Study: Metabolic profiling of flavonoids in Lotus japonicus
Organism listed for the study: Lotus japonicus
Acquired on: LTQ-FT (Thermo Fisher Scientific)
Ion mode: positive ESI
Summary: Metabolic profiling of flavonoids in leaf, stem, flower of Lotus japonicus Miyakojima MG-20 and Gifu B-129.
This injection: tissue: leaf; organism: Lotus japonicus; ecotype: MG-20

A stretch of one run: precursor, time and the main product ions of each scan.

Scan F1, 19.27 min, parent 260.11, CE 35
strong (>30%): 140.00 122.06 242.05
medium (5-30%): 144.09 145.07 224.10 141.06 84.95 182.07 127.06 162.94 97.07 125.93 162.16
weak (<5%): 98.15 164.11 170.04 243.15

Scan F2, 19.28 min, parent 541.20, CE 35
strong (>30%): 282.12
weak (<5%): 409.30 491.32

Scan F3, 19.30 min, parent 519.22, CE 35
strong (>30%): 259.87 421.87
medium (5-30%): 259.02 389.13 421.12 500.15 325.07 356.81 445.71 501.04 388.15 502.28 473.15 471.92 389.92 370.92 414.41
weak (<5%): 387.12

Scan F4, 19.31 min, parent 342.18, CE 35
strong (>30%): 162.96 180.03 324.82 117.05
medium (5-30%): 324.10 274.07
weak (<5%): 296.98 164.08 322.95 325.92 181.03 299.82 292.04 244.08

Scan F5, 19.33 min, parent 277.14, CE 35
strong (>30%): 259.98
medium (5-30%): 162.88 261.11
weak (<5%): 237.04 140.08 180.15

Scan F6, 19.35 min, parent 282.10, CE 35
strong (>30%): 201.02 232.32 233.14 249.15 264.04 237.15 234.17 241.14 223.13 240.04 185.09 265.36 231.00 109.14
medium (5-30%): 263.10 235.14 249.84 149.29

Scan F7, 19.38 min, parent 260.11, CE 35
strong (>30%): 140.05 122.07 242.16
medium (5-30%): 144.99 144.08 98.13 185.01 224.12 182.02 127.06 84.98 162.20 97.02 163.07 125.89 141.20 243.04
weak (<5%): 218.03

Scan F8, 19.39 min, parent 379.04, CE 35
strong (>30%): 309.92
medium (5-30%): 311.95 310.95

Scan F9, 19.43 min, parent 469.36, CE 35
strong (>30%): 235.20 450.88 424.94 452.01 453.11 423.93 441.21 422.94 221.24 297.17
medium (5-30%): 434.85 429.03 428.12 433.97 378.92 340.21 388.35 306.87

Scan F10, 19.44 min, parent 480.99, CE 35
strong (>30%): 440.00
medium (5-30%): 439.23 440.98 437.94 457.62 456.85
weak (<5%): 458.72 455.58

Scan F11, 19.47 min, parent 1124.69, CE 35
strong (>30%): 1065.67 1066.67
medium (5-30%): 1105.65 1067.71 1106.70 994.61 1107.65
weak (<5%): 995.62 1037.68 1095.61 1068.77 1096.62 1038.64 898.52 863.54

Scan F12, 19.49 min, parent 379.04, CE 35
strong (>30%): 309.97
medium (5-30%): 311.96 310.96
